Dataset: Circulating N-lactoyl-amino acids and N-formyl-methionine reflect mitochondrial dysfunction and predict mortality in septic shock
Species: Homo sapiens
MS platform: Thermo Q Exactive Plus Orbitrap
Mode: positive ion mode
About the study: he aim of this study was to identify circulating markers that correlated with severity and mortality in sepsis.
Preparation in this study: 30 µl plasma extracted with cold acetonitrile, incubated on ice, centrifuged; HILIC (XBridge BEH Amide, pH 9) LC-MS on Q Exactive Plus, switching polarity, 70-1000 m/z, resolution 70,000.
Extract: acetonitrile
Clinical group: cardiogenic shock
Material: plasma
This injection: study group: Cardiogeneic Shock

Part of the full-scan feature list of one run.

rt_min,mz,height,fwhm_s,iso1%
2.16,155.070,1.1e5,19,-
2.16,478.330,1.0e5,17,-
2.16,875.788,9.2e4,39,-
2.16,384.079,9.2e4,17,-
2.16,252.179,8.5e4,15,-
2.16,440.337,8.5e4,19,-
2.16,574.317,8.1e4,18,-
2.16,699.447,7.3e4,11,-
2.16,673.341,7.0e4,18,-
2.16,226.082,6.9e4,10,-
2.16,230.140,6.2e4,79,-
2.16,616.333,6.2e4,23,-
2.16,870.516,6.1e4,12,-
2.18,423.777,1.1e6,21,-
2.18,546.356,9.2e5,23,33
2.18,784.490,8.3e5,21,-
2.18,240.159,7.2e5,17,16
2.18,428.069,7.1e5,18,19
2.18,570.356,2.7e5,23,33
2.18,302.215,2.2e5,22,-
2.18,527.296,2.0e5,22,-
2.18,742.469,1.6e5,22,-
2.18,162.055,1.2e5,21,-
2.18,422.764,1.2e5,18,-
2.18,826.490,1.0e5,19,-
2.18,497.306,6.6e4,15,-
2.20,368.720,7.0e5,21,-
2.20,104.071,6.4e5,11,-
2.20,194.104,6.0e5,12,-
2.20,510.355,4.5e5,18,30
2.20,167.074,1.7e5,10,-
2.20,336.225,1.6e5,21,-
2.20,341.252,1.3e5,19,-
2.20,229.155,1.2e5,16,-
2.20,876.799,1.1e5,39,-
2.20,456.772,9.6e4,18,-
2.20,220.060,9.2e4,14,-
2.20,95.086,8.7e4,29,-
2.20,438.249,8.2e4,20,-
2.20,197.001,6.9e4,45,-
2.20,386.181,6.9e4,16,-
2.20,767.490,6.2e4,14,-
2.22,412.746,2.3e5,22,53
2.22,333.145,1.4e5,22,-
2.22,352.166,1.4e5,23,-
2.22,414.762,9.7e4,18,70
2.22,153.061,9.3e4,13,-
2.22,243.134,7.2e4,21,-
2.22,527.379,6.5e4,11,-
2.22,116.107,5.0e4,56,-
2.24,130.159,5.6e5,12,-
2.24,489.314,5.1e5,22,51
2.24,825.488,2.8e5,19,-
2.24,330.264,2.8e5,22,-
2.24,677.008,2.1e5,24,-
2.24,410.217,2.0e5,26,-
2.24,508.340,1.0e5,18,-
2.24,400.750,9.2e4,18,-
2.24,840.867,8.1e4,6,-
2.24,124.083,8.0e4,19,-
2.24,93.021,5.4e4,58,-
2.26,597.287,1.1e6,36,31
2.26,467.301,9.5e5,21,-
2.26,509.312,8.6e5,23,19
2.26,340.248,5.8e5,22,-
2.26,390.733,4.3e5,21,39
2.26,868.511,4.0e5,19,44
2.26,828.516,3.9e5,21,50
2.26,169.097,3.9e5,18,12
2.26,212.164,2.3e5,17,-
2.26,566.322,2.1e5,25,-
2.26,912.537,2.0e5,22,51
2.26,211.108,1.6e5,11,-
2.26,528.309,1.6e5,22,-
2.26,991.672,1.6e5,14,-
2.26,228.077,1.5e5,13,-
2.26,575.351,1.4e5,23,-
2.26,442.352,1.3e5,17,-
2.26,533.341,1.3e5,20,-
2.26,154.063,1.2e5,16,-
2.26,148.039,1.1e5,46,-
2.26,154.086,1.1e5,21,-
2.26,481.312,9.0e4,24,-
2.26,580.409,8.7e4,10,-
2.26,424.779,8.2e4,17,-
2.26,199.181,6.0e4,58,-
2.26,548.275,5.4e4,11,-
2.26,171.113,5.2e4,12,-
2.26,206.067,5.0e4,56,-
2.28,486.197,7.6e5,24,26
2.28,416.337,1.6e5,18,39
2.28,956.563,1.1e5,17,50
2.28,578.392,1.1e5,23,-
2.28,185.103,6.9e4,11,-
2.28,200.128,6.0e4,12,-
2.28,222.149,5.7e4,15,-
2.28,499.320,5.6e4,26,-
2.28,796.506,5.4e4,11,114
2.28,115.050,5.4e4,18,-
2.30,542.322,8.3e5,21,30
2.30,526.293,6.7e5,22,-
2.30,468.308,6.2e5,24,-
2.30,328.248,6.0e5,23,21
2.30,531.325,4.2e5,23,49
2.30,508.376,3.9e5,21,31
2.30,554.393,3.5e5,18,31
2.30,454.293,2.9e5,23,-
2.30,658.287,2.7e5,26,41
2.30,661.989,2.3e5,21,27
2.30,872.542,2.0e5,19,49
2.30,412.306,1.8e5,27,-
2.30,414.321,1.7e5,23,27
2.30,282.191,1.7e5,12,-
2.30,558.295,1.6e5,12,-
2.30,84.081,1.6e5,11,-
2.30,173.078,1.1e5,11,-
2.30,510.392,9.6e4,18,-
2.30,337.142,9.3e4,46,-
2.30,144.982,9.2e4,50,-
2.30,251.128,8.8e4,22,-
2.30,555.353,8.4e4,17,-
2.30,600.283,8.2e4,38,-
2.30,554.342,6.9e4,20,-
2.30,520.380,6.7e4,10,-
2.30,252.157,6.5e4,15,-
2.30,259.166,6.4e4,9,-
2.30,326.217,6.2e4,8,-
2.30,109.101,5.9e4,32,-
2.30,496.399,5.2e4,12,-
2.30,164.071,5.1e4,14,-
2.30,235.080,4.8e4,12,-
2.32,136.039,1.0e6,10,8
2.32,534.295,5.4e5,17,28
2.32,482.324,5.4e5,23,-
2.32,509.814,4.1e5,22,40
2.32,480.309,3.8e5,24,-
2.32,177.066,3.3e5,13,-
2.32,511.328,2.9e5,22,42
2.32,112.076,2.9e5,12,-
2.32,104.107,1.9e5,22,-
2.32,127.087,1.1e5,17,-
2.32,205.122,1.0e5,15,-
2.32,992.675,7.5e4,11,-
2.32,825.858,6.6e4,15,77
2.32,108.044,6.2e4,10,-
2.32,522.222,6.1e4,13,-
2.32,484.312,5.9e4,14,-
2.32,605.927,5.2e4,12,-
2.34,183.113,1.1e6,12,12
2.34,841.202,7.3e4,13,-
2.34,123.092,5.6e4,10,-
2.36,175.048,6.9e5,11,8
2.36,154.050,4.6e5,11,-
2.36,119.086,1.8e5,12,-
2.36,259.177,1.6e5,11,-
2.36,241.093,9.3e4,12,-
2.36,223.105,8.8e4,11,-
2.38,482.360,5.0e5,21,28
2.38,151.061,3.6e5,12,-
2.38,553.338,2.8e5,24,52
2.38,338.232,2.6e5,22,25
2.38,230.175,2.2e5,17,-
2.38,160.097,2.0e5,12,-
2.38,194.081,1.8e5,15,-
2.38,483.328,1.5e5,24,-
2.38,408.202,9.9e4,14,-
2.38,462.202,9.0e4,29,-
2.38,317.150,8.6e4,40,-
2.38,337.176,7.4e4,26,-
2.38,391.175,7.3e4,10,-
2.38,176.071,6.8e4,14,-
2.38,533.842,6.7e4,18,-
2.38,528.338,6.1e4,12,-
2.38,855.543,5.8e4,15,-
2.38,393.191,5.7e4,7,-
2.38,209.128,5.3e4,60,-
2.38,178.086,4.9e4,9,-
2.40,491.152,2.9e5,24,27
2.40,524.275,1.5e5,16,-
2.40,148.097,8.9e4,11,-
2.40,253.143,6.9e4,10,-
2.40,94.065,6.8e4,14,-
2.40,507.127,6.3e4,23,-
2.40,305.186,5.1e4,16,-
2.42,478.293,7.6e5,23,26
2.42,386.290,5.5e5,28,23
2.42,416.316,3.8e5,32,29
2.42,274.183,1.9e5,21,-
2.42,157.097,1.9e5,9,-
2.42,134.081,1.3e5,9,-
2.42,177.112,1.3e5,14,-
2.42,95.024,1.3e5,9,-
2.42,251.077,1.2e5,9,-
2.42,453.175,1.2e5,23,-
2.42,396.201,1.2e5,16,-
2.42,137.046,9.9e4,9,-
2.42,455.296,8.6e4,22,-
2.42,436.233,6.6e4,9,-
2.42,597.364,6.6e4,15,-
2.42,413.157,6.3e4,8,-
2.42,106.086,5.9e4,7,-
2.42,147.076,5.3e4,9,-
2.44,149.023,7.3e5,32,9
2.44,493.168,7.1e5,19,23
2.44,488.213,6.2e5,27,28
2.44,384.274,2.5e5,29,20
2.44,550.108,2.5e5,17,28
2.44,135.044,2.3e5,22,-
2.44,388.306,2.2e5,28,22
2.44,112.051,1.7e5,9,-
2.44,129.066,1.6e5,9,-
2.44,424.179,1.5e5,22,24
2.44,277.143,1.4e5,27,23
2.44,104.992,1.4e5,23,-
2.44,595.349,1.2e5,21,43
2.44,500.276,1.2e5,21,-
2.44,131.049,1.1e5,20,-
2.44,602.243,1.0e5,37,29
2.44,657.082,1.0e5,36,-
2.44,210.076,9.2e4,25,-
2.44,575.852,8.4e4,23,-
2.44,115.087,7.8e4,7,-
2.44,206.081,6.9e4,18,-
2.44,293.186,6.8e4,11,-
2.44,415.173,6.7e4,20,-
2.44,319.129,6.3e4,12,-
2.44,111.117,5.6e4,25,-
2.44,521.272,5.4e4,11,-
2.44,495.222,5.1e4,14,-
2.44,273.060,5.1e4,10,-
2.44,476.276,4.8e4,14,-
2.47,145.097,4.7e5,10,-
2.47,471.186,2.1e5,26,25
2.47,167.034,1.9e5,26,-
2.47,593.333,1.8e5,26,42
2.47,128.071,1.2e5,21,-
2.47,109.032,1.0e5,6,-
2.47,504.276,5.5e4,24,-
2.47,314.218,5.4e4,9,-
2.49,302.233,5.2e5,20,17
2.49,295.154,2.3e5,27,14
2.49,129.127,8.6e4,24,-
2.49,167.056,7.8e4,10,-
2.49,208.097,7.4e4,42,-
2.51,509.142,1.2e5,22,27
2.51,336.216,8.7e4,26,-
2.53,96.044,8.5e5,11,6
2.53,167.079,5.0e5,9,6
2.55,250.180,7.8e5,13,16
2.57,150.058,3.6e5,4,-
2.59,102.066,2.1e5,13,-
2.61,121.072,9.5e5,11,3
2.63,172.040,9.1e5,10,7
2.63,312.217,7.7e5,21,19
2.63,356.243,1.6e5,26,-
2.63,140.071,1.2e5,11,-
2.63,305.157,9.3e4,11,-
2.63,390.227,9.1e4,17,25
2.63,615.316,8.2e4,18,35
2.63,120.081,5.2e4,27,-
2.63,140.082,5.2e4,30,-
2.65,86.060,7.2e5,21,5
2.65,150.058,7.1e5,10,-
2.65,516.299,2.5e5,28,-
2.65,199.083,1.7e5,12,-
2.65,330.228,1.4e5,22,-
2.65,180.088,8.5e4,12,-
2.65,196.083,6.3e4,11,-
2.65,113.071,6.0e4,17,-
2.65,188.014,5.8e4,10,-
2.65,310.155,5.3e4,15,-
2.65,208.112,5.3e4,11,-
2.68,90.037,5.8e4,12,-
2.70,221.065,7.3e4,12,-
2.70,211.119,5.0e4,11,-
2.72,533.325,3.7e5,31,24
2.72,228.077,2.5e5,14,14
2.72,167.093,2.1e5,12,12
2.72,116.071,1.6e5,15,-
2.72,198.149,1.5e5,19,-
2.72,303.170,1.3e5,45,24
2.72,238.141,1.3e5,19,-
2.72,359.262,1.1e5,26,-
2.72,498.289,8.7e4,28,-
2.72,301.155,8.6e4,31,-
2.72,81.034,5.0e4,29,-
2.72,301.221,4.9e4,20,-
2.74,267.077,7.8e4,12,-
2.76,142.061,4.3e5,11,6
2.76,245.095,1.1e5,11,-
2.76,128.954,9.2e4,16,-
2.76,209.065,7.3e4,12,-
2.78,291.252,8.6e4,12,-
2.78,216.160,8.1e4,20,-
2.78,107.967,7.8e4,24,-
2.78,102.055,6.5e4,17,-
2.80,280.191,7.1e5,10,18
2.80,235.119,5.5e5,11,12
2.80,358.259,5.2e5,26,-
2.80,512.335,3.3e5,24,25
2.80,199.108,2.7e5,16,13
2.80,172.097,6.1e4,52,-
2.80,167.074,5.1e4,10,-
2.80,129.079,5.0e4,9,-
2.82,300.217,2.9e5,20,-
2.82,132.987,1.5e5,9,-
2.82,248.168,1.1e5,20,-
2.84,271.165,6.3e5,25,14
2.84,135.997,1.4e5,9,-
2.84,212.103,9.8e4,11,-
2.86,234.085,1.5e5,10,-
2.86,85.028,1.4e5,17,-
2.86,127.039,9.3e4,21,-
2.86,294.150,9.2e4,21,-
2.86,290.230,5.8e4,17,-
2.86,71.995,5.1e4,15,-
2.88,309.121,1.1e5,23,-
2.88,183.074,9.6e4,11,-
2.88,247.108,6.6e4,21,-
2.88,317.056,6.3e4,32,-
2.88,198.062,5.9e4,12,-
2.88,480.278,5.8e4,29,-
2.88,475.293,5.2e4,17,-
2.90,301.118,7.0e4,23,-
2.92,118.065,7.5e5,22,9
2.92,121.028,4.3e5,23,8
2.92,190.050,3.8e5,24,11
2.92,452.278,1.5e5,17,50
2.92,196.061,1.4e5,23,-
2.92,633.958,1.3e5,15,31
2.92,143.082,1.2e5,15,-
2.92,162.055,1.0e5,14,-
2.92,509.803,7.2e4,17,-
2.92,203.089,6.6e4,20,-
2.92,100.039,5.7e4,11,-
2.92,780.551,5.1e4,14,-
2.94,522.077,7.7e5,13,23
2.94,122.081,6.4e5,22,-
2.94,450.321,6.1e5,29,28
2.94,236.165,5.1e5,10,15
2.94,432.311,4.5e5,31,28
2.94,202.047,4.1e5,11,10
2.94,125.071,1.8e5,30,-
2.94,538.281,1.6e5,26,34
2.94,534.313,1.6e5,12,39
2.94,488.277,9.2e4,22,-
2.94,430.161,8.5e4,18,-
2.94,523.288,8.2e4,17,33
2.94,218.042,7.6e4,14,-
2.94,330.098,6.8e4,16,-
2.94,245.186,6.4e4,18,-
2.94,214.073,6.2e4,10,-
2.96,293.147,6.2e5,21,-
2.96,402.233,3.2e5,12,19
2.96,269.088,3.2e5,11,16
2.96,166.072,3.0e5,11,-
2.96,414.300,2.9e5,31,28
2.96,100.112,1.5e5,92,-
2.96,467.348,1.3e5,28,30
2.96,490.286,1.3e5,14,-
2.96,195.077,1.1e5,23,-
2.96,162.058,1.1e5,21,-
2.96,281.113,1.0e5,17,-
2.96,560.263,9.7e4,15,32
2.96,401.157,8.7e4,17,-
2.96,430.264,8.7e4,17,38
2.96,108.056,8.5e4,27,-
2.96,517.302,8.2e4,28,-
2.96,101.071,7.8e4,53,-
2.96,477.213,7.5e4,20,-
2.96,335.160,7.2e4,27,-
2.96,529.029,6.9e4,23,-
2.96,204.028,6.5e4,8,-
2.96,187.108,5.7e4,10,-
2.98,518.819,6.8e5,17,32
2.98,496.304,6.6e5,17,50
2.98,472.303,4.5e5,18,31
2.98,376.063,4.4e5,11,17
2.98,479.229,4.1e5,19,30
2.98,240.003,3.8e5,19,-
2.98,474.291,3.3e5,18,46
2.98,112.051,3.2e5,12,-
2.98,291.070,2.9e5,10,-
2.98,358.207,2.8e5,12,13
2.98,359.124,2.4e5,20,-
2.98,215.070,2.4e5,11,-
2.98,185.092,2.4e5,11,-
2.98,446.259,2.1e5,13,25
2.98,188.054,1.8e5,10,-
2.98,281.147,1.4e5,11,-
2.98,141.139,1.3e5,10,-
2.98,303.095,1.3e5,11,-
2.98,259.165,1.1e5,18,-
2.98,386.124,9.6e4,19,-
2.98,135.092,9.0e4,11,-
2.98,288.088,8.4e4,19,-
2.98,590.181,7.6e4,7,-
2.98,218.081,7.6e4,20,-
2.98,375.098,7.3e4,22,-
2.98,370.064,6.6e4,17,-
